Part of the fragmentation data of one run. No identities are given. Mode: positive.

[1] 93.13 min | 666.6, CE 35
**15-50%** 266.8, 321.2, 461.2, 579.4, 581.1, 610.2, 617.8, 632.8, 649.5
**50-100%** 648.3

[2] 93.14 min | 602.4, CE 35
**0-15%** 261.1, 405.4, 585.4
**15-50%** 215.2, 233.2, 307.3, 325.1, 567.4
**50-100%** 423.2, 584.6

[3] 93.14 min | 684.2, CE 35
**0-15%** 324.9, 358.6, 585.4, 666.4
**15-50%** 341.1, 355.0
**50-100%** 429.0

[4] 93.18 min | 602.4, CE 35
**0-15%** 173.2, 233.1, 553.1
**15-50%** 215.1, 307.3, 405.4, 567.4, 584.1, 584.8
**50-100%** 423.2

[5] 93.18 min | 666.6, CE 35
**0-15%** 336.2, 554.4, 575.8, 606.5, 609.0, 610.2, 617.5, 649.3
**15-50%** 620.3
**50-100%** 648.4

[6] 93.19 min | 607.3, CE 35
**0-15%** 509.4, 548.6, 589.4
**15-50%** 357.2, 547.3
**50-100%** 491.3

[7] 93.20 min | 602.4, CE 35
**0-15%** 405.3, 491.4, 515.4, 560.2
**15-50%** 308.2, 406.4, 423.3, 424.2, 567.9
**50-100%** 585.3

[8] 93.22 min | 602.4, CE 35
**0-15%** 173.2, 583.8, 585.4
**15-50%** 215.2, 233.1, 307.4, 405.4, 567.4, 584.6
**50-100%** 423.1

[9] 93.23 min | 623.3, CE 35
**0-15%** 481.5, 525.1, 573.8
**15-50%** 271.2, 507.1, 519.1, 577.5
**50-100%** 289.2, 563.3, 605.5

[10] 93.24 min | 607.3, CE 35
**0-15%** 547.3, 548.4
**15-50%** 357.2
**50-100%** 491.3

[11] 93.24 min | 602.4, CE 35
**15-50%** 234.1, 307.2, 308.1, 406.6, 505.2, 568.5, 585.0
**50-100%** 423.2, 424.2, 585.7

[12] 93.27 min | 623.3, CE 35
**0-15%** 301.2, 341.1, 389.2, 535.3, 577.5, 606.3
**15-50%** 563.0, 587.4
**50-100%** 289.2, 605.4

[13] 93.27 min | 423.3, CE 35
**0-15%** 205.2, 251.3, 289.2, 331.3, 387.4
**15-50%** 173.0, 215.2
**50-100%** 233.2, 307.2, 405.4

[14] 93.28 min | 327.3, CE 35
**0-15%** 213.1, 228.1, 250.2, 282.2, 292.2
**50-100%** 310.2

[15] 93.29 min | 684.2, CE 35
**0-15%** 281.1, 325.1, 358.5, 585.5, 666.3
**15-50%** 341.0, 355.0
**50-100%** 429.1

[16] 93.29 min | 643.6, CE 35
**0-15%** 336.4, 529.8, 583.6
**15-50%** 335.5, 545.5, 561.1, 597.4, 611.2, 626.2
**50-100%** 625.3

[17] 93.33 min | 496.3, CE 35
**15-50%** 184.0
**50-100%** 478.3

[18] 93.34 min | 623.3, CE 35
**0-15%** 271.2, 481.5, 549.4
**15-50%** 289.3, 459.2, 482.3, 507.3, 525.3, 563.4
**50-100%** 605.3

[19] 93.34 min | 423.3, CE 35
**0-15%** 149.0, 251.2, 289.3, 331.4
**15-50%** 173.1, 215.1
**50-100%** 233.2, 307.3, 405.3

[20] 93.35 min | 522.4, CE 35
**15-50%** 184.1
**50-100%** 504.4

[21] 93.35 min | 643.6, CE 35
**0-15%** 411.2, 533.4, 581.3, 597.3, 599.9, 607.6, 611.2
**15-50%** 335.3, 545.4
**50-100%** 625.3

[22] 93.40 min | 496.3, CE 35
**15-50%** 184.0
**50-100%** 478.4

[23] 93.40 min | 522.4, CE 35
**15-50%** 184.1
**50-100%** 504.4

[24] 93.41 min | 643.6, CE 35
**0-15%** 427.4, 440.0, 597.7, 611.4
**15-50%** 336.4, 515.4, 545.5, 607.5
**50-100%** 335.4, 625.4

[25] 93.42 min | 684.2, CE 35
**0-15%** 221.0, 281.2, 325.1, 585.4, 665.4, 666.4
**15-50%** 355.1
**50-100%** 341.1, 429.0

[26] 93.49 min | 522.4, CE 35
**15-50%** 184.0
**50-100%** 504.4

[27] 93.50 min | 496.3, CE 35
**15-50%** 184.0
**50-100%** 478.4

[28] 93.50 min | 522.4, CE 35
**0-15%** 185.0, 504.4
**15-50%** 184.0
**50-100%** 505.4

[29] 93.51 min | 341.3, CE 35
**0-15%** 135.1, 142.9, 158.9, 169.1, 172.9, 187.0, 247.3, 295.2, 305.2
**50-100%** 323.2

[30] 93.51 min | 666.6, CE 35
**0-15%** 274.9, 311.4, 547.4, 631.3
**15-50%** 429.2, 439.6, 569.5, 593.5, 607.4
**50-100%** 649.4

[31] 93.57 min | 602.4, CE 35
**0-15%** 215.1, 553.2, 585.3
**15-50%** 233.1, 307.3, 405.3, 517.5, 567.3
**50-100%** 423.1, 584.4

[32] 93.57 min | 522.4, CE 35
**0-15%** 185.0
**15-50%** 184.0, 504.4
**50-100%** 505.5

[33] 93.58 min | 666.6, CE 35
**15-50%** 280.9, 564.7, 568.5, 599.3, 602.8, 609.1
**50-100%** 337.2, 493.9, 610.4, 648.3

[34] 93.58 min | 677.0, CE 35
**0-15%** 270.9, 499.4, 588.5, 631.4
**15-50%** 535.3, 578.1, 627.4, 639.3, 659.5
**50-100%** 658.4

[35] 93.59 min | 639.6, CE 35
**0-15%** 369.3, 406.1, 576.2, 580.2, 597.2
**15-50%** 389.4, 541.2, 579.3, 611.4
**50-100%** 621.4

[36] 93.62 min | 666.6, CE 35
**15-50%** 311.3, 493.5, 494.5, 519.7, 602.3, 610.4, 620.5, 625.4
**50-100%** 617.4, 648.5

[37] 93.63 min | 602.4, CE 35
**15-50%** 233.2, 253.1, 307.2, 381.3, 390.7, 405.3, 567.3, 584.7
**50-100%** 423.1, 584.0

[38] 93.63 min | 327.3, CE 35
**0-15%** 214.1, 282.2
**50-100%** 310.2

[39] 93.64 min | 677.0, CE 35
**15-50%** 399.1, 495.5, 519.5, 535.4, 579.2, 616.4, 617.3, 641.3, 659.3
**50-100%** 658.4

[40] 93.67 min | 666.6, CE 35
**15-50%** 493.0, 494.6, 568.4, 595.4, 602.3, 609.3, 610.3, 630.3, 649.8
**50-100%** 648.3

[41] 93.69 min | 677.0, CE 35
**15-50%** 327.4, 455.0, 561.4, 579.2, 617.6
**50-100%** 519.4, 641.2, 645.3, 658.4, 659.3

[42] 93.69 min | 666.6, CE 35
**15-50%** 337.1, 401.1, 439.3, 527.3, 569.4, 603.3, 632.4, 635.4
**50-100%** 428.9, 649.5

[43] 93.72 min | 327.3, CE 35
**0-15%** 228.1, 250.2, 282.2, 292.2
**50-100%** 310.2

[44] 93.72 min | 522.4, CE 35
**0-15%** 185.0, 186.1
**15-50%** 184.0, 505.4
**50-100%** 506.4

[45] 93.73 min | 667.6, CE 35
**0-15%** 533.2, 621.4, 623.5, 631.5, 635.3, 650.3
**15-50%** 429.0, 470.3, 569.5
**50-100%** 649.4

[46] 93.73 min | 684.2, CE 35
**0-15%** 356.2, 639.4, 653.4, 666.5, 667.4
**15-50%** 342.0, 355.0
**50-100%** 341.0, 429.0, 430.0

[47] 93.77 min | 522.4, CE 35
**0-15%** 185.1, 186.0, 505.5
**15-50%** 184.0
**50-100%** 506.4

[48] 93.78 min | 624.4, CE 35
**0-15%** 564.4
**50-100%** 483.3

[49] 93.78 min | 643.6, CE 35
**0-15%** 289.2, 336.4, 347.2, 406.8, 545.5, 567.1, 583.5, 633.6
**50-100%** 335.4, 625.4

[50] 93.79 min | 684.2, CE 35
**0-15%** 325.2, 358.7, 666.5
**15-50%** 355.0
**50-100%** 341.0, 428.9

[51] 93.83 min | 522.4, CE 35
**15-50%** 184.0
**50-100%** 504.4

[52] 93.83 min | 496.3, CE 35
**15-50%** 184.0
**50-100%** 478.3

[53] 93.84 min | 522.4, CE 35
**0-15%** 185.1, 186.1, 504.4
**15-50%** 184.0, 505.4
**50-100%** 506.4

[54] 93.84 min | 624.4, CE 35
**0-15%** 564.2
**50-100%** 483.4

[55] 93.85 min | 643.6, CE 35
**15-50%** 307.3, 351.0, 372.1, 545.2, 580.2, 607.4, 611.4, 615.4
**50-100%** 335.4, 625.3

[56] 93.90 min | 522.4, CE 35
**15-50%** 184.0
**50-100%** 504.4

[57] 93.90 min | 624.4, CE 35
**0-15%** 564.3
**50-100%** 483.3

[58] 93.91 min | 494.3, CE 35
**0-15%** 440.3
**15-50%** 184.0
**50-100%** 478.4

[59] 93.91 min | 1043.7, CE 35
**0-15%** 536.4, 625.3
**15-50%** 504.4
**50-100%** 522.3

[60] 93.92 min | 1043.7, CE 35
**0-15%** 625.4, 626.4
**15-50%** 504.4, 505.4, 523.3, 536.4
**50-100%** 522.4

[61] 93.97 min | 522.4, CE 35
**15-50%** 184.1
**50-100%** 504.4

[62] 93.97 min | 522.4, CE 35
**0-15%** 185.0
**15-50%** 184.0, 504.4
**50-100%** 505.4

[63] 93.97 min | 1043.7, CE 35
**0-15%** 536.3, 625.3
**15-50%** 504.4
**50-100%** 522.4

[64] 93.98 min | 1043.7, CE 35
**0-15%** 505.4, 536.3, 625.3
**15-50%** 504.3, 523.4
**50-100%** 522.4

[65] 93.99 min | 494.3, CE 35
**0-15%** 440.3
**15-50%** 184.1
**50-100%** 478.3

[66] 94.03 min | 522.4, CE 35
**0-15%** 185.0
**15-50%** 184.0, 504.6
**50-100%** 505.4

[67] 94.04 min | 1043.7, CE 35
**0-15%** 536.3, 625.3
**15-50%** 504.4
**50-100%** 522.3

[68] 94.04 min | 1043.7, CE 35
**0-15%** 505.5, 536.4, 625.4, 626.3
**15-50%** 504.4, 523.4
**50-100%** 522.3

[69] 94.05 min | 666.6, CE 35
**15-50%** 278.1, 554.4, 568.4, 576.2, 578.2, 649.4
**50-100%** 610.1, 617.4, 648.1, 648.8

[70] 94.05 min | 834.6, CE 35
**0-15%** 339.2
**15-50%** 419.4
**50-100%** 496.3

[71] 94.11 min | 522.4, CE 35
**0-15%** 185.0
**15-50%** 184.0, 504.5
**50-100%** 505.4

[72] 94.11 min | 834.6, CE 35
**0-15%** 339.3
**15-50%** 419.3
**50-100%** 496.3

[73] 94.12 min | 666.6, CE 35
**15-50%** 477.4, 604.3, 608.3, 616.1, 617.3, 620.4, 658.6
**50-100%** 568.6, 610.3, 648.4

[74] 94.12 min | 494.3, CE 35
**0-15%** 433.1
**50-100%** 353.4, 476.2

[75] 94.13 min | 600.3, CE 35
**0-15%** 182.0, 185.0, 244.1, 581.5
**15-50%** 582.4
**50-100%** 262.0

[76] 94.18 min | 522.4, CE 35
**0-15%** 185.0, 186.1, 504.4
**15-50%** 183.9
**50-100%** 506.3

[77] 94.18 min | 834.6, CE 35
**0-15%** 339.3
**15-50%** 419.4
**50-100%** 496.3

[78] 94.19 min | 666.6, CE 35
**15-50%** 287.2, 295.2, 516.6, 630.6, 649.1
**50-100%** 504.1, 568.5, 610.6, 634.3, 648.3

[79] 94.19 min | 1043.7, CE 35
**0-15%** 506.4, 537.4, 625.2, 626.4
**15-50%** 504.4, 505.4, 524.5
**50-100%** 522.3, 523.4

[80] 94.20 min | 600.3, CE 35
**0-15%** 181.9, 184.9, 244.1, 504.6
**15-50%** 582.3
**50-100%** 262.0

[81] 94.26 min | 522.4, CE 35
**0-15%** 185.0, 186.0, 504.5
**15-50%** 184.0, 505.5
**50-100%** 506.4

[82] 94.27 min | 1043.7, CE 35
**0-15%** 506.4, 536.4, 537.4, 625.3, 626.3
**15-50%** 504.4, 505.5, 524.4
**50-100%** 522.3, 523.3

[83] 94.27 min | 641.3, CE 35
**0-15%** 609.4
**50-100%** 623.3

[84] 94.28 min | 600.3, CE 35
**0-15%** 182.0, 184.9, 244.0, 581.5
**15-50%** 582.4
**50-100%** 262.1

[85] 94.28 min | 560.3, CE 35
**0-15%** 215.4, 498.4, 524.1, 528.9, 541.4, 542.6
**50-100%** 501.2

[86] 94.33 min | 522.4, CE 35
**15-50%** 183.9
**50-100%** 504.4

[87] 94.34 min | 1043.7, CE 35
**0-15%** 506.4, 536.2, 537.4, 625.2, 626.3
**15-50%** 504.4, 505.4, 524.4
**50-100%** 522.4, 523.4

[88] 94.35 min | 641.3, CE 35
**0-15%** 609.3
**50-100%** 623.3

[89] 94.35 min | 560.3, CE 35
**0-15%** 524.5, 542.4
**50-100%** 501.3

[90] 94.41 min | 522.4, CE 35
**15-50%** 184.0
**50-100%** 504.5

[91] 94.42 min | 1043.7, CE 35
**0-15%** 536.3, 625.3
**15-50%** 504.5
**50-100%** 522.3

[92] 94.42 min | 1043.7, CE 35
**0-15%** 505.5, 536.3, 625.2
**15-50%** 504.4, 523.4
**50-100%** 522.3

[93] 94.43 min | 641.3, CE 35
**0-15%** 609.2
**50-100%** 623.3

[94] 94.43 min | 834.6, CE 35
**0-15%** 339.4, 420.4
**15-50%** 419.4, 497.3
**50-100%** 496.3

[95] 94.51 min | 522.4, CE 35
**15-50%** 184.0
**50-100%** 504.4

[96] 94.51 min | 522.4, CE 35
**0-15%** 185.0
**15-50%** 184.0, 504.4
**50-100%** 505.4

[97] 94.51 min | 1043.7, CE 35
**0-15%** 536.5, 625.3
**15-50%** 504.4
**50-100%** 522.4

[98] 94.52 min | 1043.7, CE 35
**0-15%** 505.4, 523.4, 536.3, 625.2
**15-50%** 504.4
**50-100%** 522.3

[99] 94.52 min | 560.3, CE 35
**0-15%** 541.4, 542.5
**50-100%** 501.2

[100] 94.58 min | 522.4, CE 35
**0-15%** 185.1
**15-50%** 184.0, 504.4
**50-100%** 505.4

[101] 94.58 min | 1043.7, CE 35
**0-15%** 536.3, 625.3
**15-50%** 504.5
**50-100%** 522.3

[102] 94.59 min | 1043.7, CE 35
**0-15%** 505.4, 536.3, 625.2
**15-50%** 504.4, 523.4
**50-100%** 522.3

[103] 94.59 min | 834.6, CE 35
**0-15%** 339.4
**15-50%** 419.4
**50-100%** 496.3

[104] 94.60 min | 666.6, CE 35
**15-50%** 488.9, 518.4, 548.8, 571.4, 608.3, 609.4, 610.2, 617.1
**50-100%** 648.4, 649.5

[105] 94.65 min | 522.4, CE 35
**0-15%** 184.9
**15-50%** 184.0, 504.6
**50-100%** 505.4

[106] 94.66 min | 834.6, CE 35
**0-15%** 339.4
**15-50%** 419.4
**50-100%** 496.3

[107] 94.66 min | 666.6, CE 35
**15-50%** 554.1, 579.3, 599.5, 609.7, 610.5, 617.4, 630.4, 649.5
**50-100%** 648.3, 652.4

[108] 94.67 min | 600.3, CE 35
**0-15%** 182.1, 184.8, 244.1, 581.8
**15-50%** 582.5
**50-100%** 262.1

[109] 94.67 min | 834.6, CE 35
**0-15%** 339.4, 673.3
**15-50%** 419.3, 497.4
**50-100%** 496.4

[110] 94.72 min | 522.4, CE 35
**0-15%** 185.0, 186.0, 504.6
**15-50%** 184.0, 505.4
**50-100%** 506.4

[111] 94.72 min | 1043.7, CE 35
**0-15%** 506.3, 536.3, 537.5, 625.2, 626.2
**15-50%** 504.4, 505.4, 524.4
**50-100%** 522.4, 523.4

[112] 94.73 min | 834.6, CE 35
**0-15%** 339.3, 816.5
**15-50%** 419.4
**50-100%** 496.4

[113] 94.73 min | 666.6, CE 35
**15-50%** 259.3, 278.2, 445.2, 568.0, 579.0, 606.9, 610.4, 617.0, 649.5
**50-100%** 648.3

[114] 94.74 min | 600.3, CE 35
**0-15%** 182.0, 184.8, 244.0
**15-50%** 582.3
**50-100%** 262.1

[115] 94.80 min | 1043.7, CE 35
**0-15%** 537.5, 625.2, 626.3, 986.5
**15-50%** 504.4, 505.4, 506.5, 524.5
**50-100%** 522.3, 523.4

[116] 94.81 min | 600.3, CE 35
**0-15%** 182.1, 184.9, 244.1, 581.5
**15-50%** 582.5
**50-100%** 262.1

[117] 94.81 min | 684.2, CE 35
**0-15%** 325.1, 355.0, 358.7
**50-100%** 341.0, 429.1

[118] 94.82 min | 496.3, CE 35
**0-15%** 440.3
**15-50%** 184.0
**50-100%** 478.5

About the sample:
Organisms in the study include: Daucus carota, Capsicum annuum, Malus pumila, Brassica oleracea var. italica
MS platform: LTQ-FT (Thermo Fisher Scientific)
Run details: isolate: KDRI2022_SE62_KP002; tissue: stalk and floret; organism: Brassica oleracea var. italica
Title: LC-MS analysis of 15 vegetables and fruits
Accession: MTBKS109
